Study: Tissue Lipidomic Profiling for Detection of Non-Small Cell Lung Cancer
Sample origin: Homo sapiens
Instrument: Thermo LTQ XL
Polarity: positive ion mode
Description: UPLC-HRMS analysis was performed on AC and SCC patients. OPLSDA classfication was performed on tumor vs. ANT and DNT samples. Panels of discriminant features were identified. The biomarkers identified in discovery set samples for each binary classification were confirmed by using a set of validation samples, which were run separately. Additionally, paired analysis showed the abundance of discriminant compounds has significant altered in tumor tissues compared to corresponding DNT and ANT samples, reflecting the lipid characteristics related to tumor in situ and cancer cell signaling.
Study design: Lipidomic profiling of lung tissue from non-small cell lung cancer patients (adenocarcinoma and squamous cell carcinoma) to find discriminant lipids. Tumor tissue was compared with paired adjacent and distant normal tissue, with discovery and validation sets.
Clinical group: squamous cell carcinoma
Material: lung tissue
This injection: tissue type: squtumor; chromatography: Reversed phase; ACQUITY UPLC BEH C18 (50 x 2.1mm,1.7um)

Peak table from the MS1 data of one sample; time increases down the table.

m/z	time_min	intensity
846.669	12.67	5.0e5
824.614	12.70	5.4e6
661.504	12.70	8.1e5
752.636	12.70	8.0e5
1108.771	12.71	7.4e6
122.081	12.71	5.7e6
918.692	12.71	4.7e6
172.133	12.71	2.1e6
580.593	12.71	1.9e6
801.683	12.71	1.7e6
365.305	12.71	1.3e6
1130.754	12.71	1.1e6
340.348	12.71	1.0e6
657.622	12.71	9.9e5
636.640	12.71	8.6e5
261.242	12.71	8.6e5
443.420	12.71	6.8e5
741.621	12.71	6.7e5
600.569	12.73	1.8e6
130.159	12.73	1.0e6
366.109	12.73	7.6e5
286.237	12.73	5.3e5
130.086	12.73	5.1e5
659.501	12.75	4.3e6
442.400	12.75	2.0e6
826.624	12.75	9.3e5
122.071	12.75	8.7e5
651.532	12.75	5.4e5
788.675	12.77	1.4e6
422.303	12.77	1.2e6
356.352	12.77	1.1e6
605.606	12.77	8.8e5
336.326	12.77	7.3e5
132.102	12.77	6.8e5
723.510	12.77	6.1e5
343.296	12.77	6.0e5
722.507	12.77	5.7e5
657.580	12.77	5.0e5
665.589	12.79	5.4e6
706.573	12.79	3.4e6
670.546	12.79	2.6e6
994.716	12.79	1.9e6
955.727	12.79	1.2e6
849.705	12.81	2.1e6
685.516	12.81	1.9e6
599.503	12.81	1.1e6
719.542	12.81	8.7e5
1091.764	12.81	5.9e5
762.637	12.83	2.0e6
415.211	12.83	8.5e5
642.580	12.83	7.9e5
146.060	12.83	4.9e5
298.274	12.85	6.6e5
854.691	12.87	1.0e6
200.164	12.87	8.7e5
116.144	12.87	7.9e5
610.184	12.87	7.1e5
119.107	12.89	9.9e5
775.668	12.89	7.9e5
817.694	12.93	7.1e6
858.623	12.93	8.6e5
852.642	12.95	2.7e6
291.217	12.95	9.2e5
872.740	12.95	8.7e5
786.634	12.97	1.3e6
842.593	12.97	5.9e5
203.418	12.99	3.9e6
813.065	12.99	1.8e6
203.669	12.99	1.6e6
816.727	12.99	7.5e5
632.626	12.99	7.0e5
871.737	13.01	1.7e6
838.673	13.01	1.5e6
818.693	13.01	1.1e6
832.658	13.01	7.0e5
851.638	13.03	4.7e6
186.044	13.05	8.4e5
854.601	13.05	7.7e5
158.154	13.07	5.4e5
814.607	13.10	1.6e6
108.080	13.10	5.6e5
813.923	13.12	6.8e5
291.217	13.12	6.2e5
426.319	13.14	1.2e6
297.242	13.14	4.9e5
955.728	13.16	1.6e6
269.211	13.18	9.2e5
795.673	13.18	7.6e5
759.605	13.18	7.0e5
634.542	13.18	5.3e5
809.650	13.20	5.4e6
813.064	13.20	1.5e6
787.745	13.22	4.1e6
787.730	13.22	3.6e6
814.058	13.22	8.4e5
604.538	13.22	7.2e5
304.300	13.22	6.8e5
125.000	13.24	5.4e6
946.719	13.26	7.1e6
954.724	13.26	2.5e6
874.701	13.26	1.9e6
196.914	13.26	1.5e6
657.234	13.26	8.8e5
270.315	13.26	7.4e5
900.718	13.28	1.0e6
845.713	13.28	8.1e5
108.080	13.28	8.0e5
197.165	13.28	7.7e5
974.741	13.30	3.7e6
159.042	13.30	3.2e6
808.664	13.30	2.9e6
791.678	13.30	2.4e6
814.331	13.30	1.7e6
826.625	13.30	1.1e6
947.721	13.32	4.4e6
610.592	13.32	1.3e6
864.685	13.32	1.3e6
880.677	13.32	1.2e6
226.120	13.32	9.9e5
704.666	13.34	4.4e6
652.622	13.34	3.0e6
782.649	13.34	2.8e6
684.568	13.34	1.6e6
900.681	13.34	1.4e6
102.076	13.34	9.2e5
715.606	13.34	8.6e5
874.664	13.34	7.7e5
352.321	13.34	7.4e5
283.282	13.34	7.1e5
669.597	13.36	4.5e6
771.640	13.36	3.9e6
185.057	13.36	2.5e6
731.606	13.36	1.3e6
698.255	13.36	1.2e6
871.626	13.36	1.0e6
897.638	13.36	8.5e5
204.159	13.36	7.6e5
827.672	13.37	4.9e6
773.654	13.37	1.8e6
699.255	13.37	1.2e6
766.573	13.37	9.7e5
274.092	13.37	7.7e5
806.605	13.39	5.6e6
647.560	13.39	3.1e6
890.660	13.39	2.2e6
626.608	13.39	1.4e6
745.622	13.39	1.3e6
829.680	13.39	1.1e6
858.621	13.39	1.0e6
632.596	13.39	9.8e5
819.692	13.39	9.7e5
813.556	13.39	9.5e5
808.583	13.39	8.4e5
284.295	13.39	7.9e5
171.149	13.39	7.9e5
668.594	13.41	7.0e6
718.574	13.41	4.9e6
823.639	13.41	1.7e6
642.580	13.41	1.6e6
760.221	13.41	1.3e6
676.586	13.41	1.3e6
1110.784	13.41	1.1e6
761.646	13.41	1.1e6
184.069	13.41	7.7e5
607.561	13.41	7.4e5
861.676	13.43	6.3e6
912.707	13.43	6.2e6
897.713	13.43	5.2e6
749.586	13.43	3.9e6
718.537	13.43	2.6e6
865.650	13.43	2.4e6
704.583	13.43	1.2e6
197.081	13.43	1.1e6
667.597	13.43	1.0e6
794.567	13.45	3.8e6
627.535	13.45	2.7e6
672.628	13.45	2.5e6
629.551	13.45	2.2e6
612.556	13.45	2.2e6
820.620	13.45	1.5e6
648.591	13.45	1.4e6
654.618	13.45	1.1e6
838.559	13.45	1.0e6
737.578	13.45	8.9e5
682.634	13.45	8.8e5
881.680	13.45	8.4e5
662.601	13.45	7.3e5
744.590	13.47	7.2e6
631.621	13.47	3.9e6
797.624	13.47	3.7e6
672.593	13.47	1.8e6
659.597	13.47	1.5e6
758.569	13.47	1.3e6
821.624	13.47	1.3e6
853.648	13.47	1.0e6
363.289	13.47	9.8e5
100.298	13.47	8.4e5
158.117	13.47	7.1e5
832.664	13.49	7.1e6
604.602	13.49	4.6e6
